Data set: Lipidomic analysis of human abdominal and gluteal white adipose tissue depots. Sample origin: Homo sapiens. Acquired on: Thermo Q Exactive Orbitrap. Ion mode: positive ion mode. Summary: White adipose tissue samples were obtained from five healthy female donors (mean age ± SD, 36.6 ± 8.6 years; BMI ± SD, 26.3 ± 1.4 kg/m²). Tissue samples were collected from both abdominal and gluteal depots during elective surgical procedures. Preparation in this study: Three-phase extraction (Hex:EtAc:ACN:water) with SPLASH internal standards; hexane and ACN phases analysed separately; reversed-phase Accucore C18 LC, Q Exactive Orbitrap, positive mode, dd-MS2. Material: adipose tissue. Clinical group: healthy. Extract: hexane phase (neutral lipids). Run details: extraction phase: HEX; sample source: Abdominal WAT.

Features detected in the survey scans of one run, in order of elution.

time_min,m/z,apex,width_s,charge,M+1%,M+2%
17.81,597.4885,3.0e5,10,-,-,-
17.81,878.7340,2.8e5,39,-,-,-
17.81,685.2032,1.7e5,37,-,-,-
17.85,825.7008,4.3e5,26,-,-,-
17.85,283.2636,2.9e5,572,-,-,-
17.85,370.2956,1.5e5,13,-,-,-
17.90,967.6985,1.1e6,26,1,57,28
17.90,352.8979,2.4e5,34,-,-,-
17.90,959.6711,2.1e5,24,-,-,-
17.94,944.8254,1.8e6,32,-,-,-
17.94,446.2757,1.2e6,469,-,-,-
17.94,773.6060,7.5e5,16,1,47,-
17.94,973.8065,5.3e5,26,-,-,-
17.94,891.7076,2.8e5,16,-,-,-
17.94,702.8648,2.2e5,16,-,-,-
17.94,489.3985,2.0e5,39,-,-,-
17.94,1103.6711,1.9e5,21,-,-,-
17.98,946.8393,9.7e5,37,-,-,-
17.98,825.6391,8.1e5,21,1,59,-
17.98,965.7007,7.2e5,21,1,64,-
17.98,895.6846,4.7e5,13,-,-,-
17.98,747.5906,4.0e5,11,-,-,-
17.98,966.8130,3.1e5,24,-,-,-
17.98,481.4254,2.6e5,13,-,-,-
17.98,566.8893,2.4e5,42,-,-,-
17.98,331.0024,2.2e5,21,-,-,-
17.98,584.4742,1.8e5,53,-,-,-
17.98,460.3641,1.7e5,29,-,-,-
17.98,263.2372,1.6e5,11,-,-,-
18.03,776.7516,9.8e5,13,1,31,-
18.03,799.6249,9.4e5,19,1,64,22
18.03,939.7400,6.6e5,26,1,71,-
18.03,851.6552,5.5e5,24,1,63,-
18.03,885.6944,5.2e5,16,1,66,-
18.03,958.6752,3.6e5,34,-,-,-
18.03,488.8731,2.7e5,18,-,-,-
18.03,436.3431,2.4e5,21,-,-,-
18.03,447.3475,2.3e5,26,-,-,-
18.03,1035.6868,2.1e5,26,-,-,-
18.03,634.8772,1.9e5,24,-,-,-
18.03,414.2701,1.5e5,21,-,-,-
18.07,994.7850,1.2e6,13,1,75,-
18.07,941.6911,1.1e6,19,-,-,-
18.07,932.6548,2.9e5,39,-,-,-
18.07,332.3316,2.8e5,532,-,-,-
18.12,913.7243,8.2e5,19,1,70,-
18.12,859.7226,5.7e5,11,-,-,-
18.12,868.6259,4.1e5,19,-,-,-
18.12,976.7490,2.9e5,13,-,-,-
18.12,957.6699,2.6e5,24,-,-,-
18.12,877.7253,2.4e5,24,-,-,-
18.12,447.9046,2.1e5,37,-,-,-
18.12,379.9171,2.1e5,13,-,-,-
18.12,301.1414,1.7e5,16,-,-,-
18.12,425.1351,1.6e5,13,-,-,-
18.16,910.7477,1.7e6,13,1,54,-
18.16,945.8292,1.0e6,34,-,-,-
18.16,939.6869,6.8e5,13,1,76,-
18.16,873.7515,4.9e5,8,-,-,-
18.16,908.8289,3.9e5,24,1,62,-
18.16,948.8526,3.3e5,39,-,-,-
18.16,1009.6700,2.5e5,13,-,-,-
18.16,903.7263,2.4e5,13,-,-,-
18.16,610.5407,2.4e5,50,-,-,-
18.16,647.4595,1.7e5,13,-,-,-
18.16,270.9778,1.4e5,21,-,-,-
18.21,887.7100,1.2e6,13,1,49,-
18.21,802.7667,9.1e5,13,1,48,-
18.21,942.6982,7.9e5,21,1,57,-
18.21,956.7713,4.0e5,13,-,-,-
18.21,910.7841,3.1e5,19,-,-,-
18.21,354.2853,2.5e5,303,-,-,-
18.25,885.7333,1.3e6,10,-,-,-
18.25,951.7396,1.1e6,13,1,64,33
18.25,868.6706,8.9e5,34,-,-,-
18.25,938.7833,6.4e5,18,-,-,-
18.25,849.7734,5.8e5,47,-,-,-
18.25,974.8142,2.3e5,11,-,-,-
18.25,451.2307,2.2e5,11,-,-,-
18.29,1069.3527,1.6e6,10,1,93,-
18.29,932.7704,1.3e6,21,1,81,-
18.29,884.7313,1.2e6,26,-,-,-
18.29,933.6416,5.5e5,8,-,-,-
18.34,932.8285,1.7e6,13,-,-,-
18.34,882.6433,6.2e5,10,-,-,-
18.42,749.6654,9.1e5,13,-,-,-
18.42,545.4579,9.1e5,44,-,-,-
18.42,474.3070,4.1e5,232,-,-,-
18.47,818.8504,1.7e6,13,1,65,-
18.47,766.8071,1.0e6,13,-,-,-
18.47,819.4839,7.6e5,18,-,-,-
18.47,817.9698,5.3e5,18,-,-,-
18.51,577.5190,1.5e6,23,1,48,-
18.55,828.7200,1.3e6,29,-,-,-
18.55,996.7995,6.4e5,37,-,-,-
18.55,546.4613,4.4e5,31,-,-,-
18.60,599.5033,1.6e6,23,1,47,-
18.60,844.8709,8.6e5,29,-,-,-
18.60,895.7991,8.5e5,16,-,-,-
18.60,761.6048,8.4e5,16,-,-,-
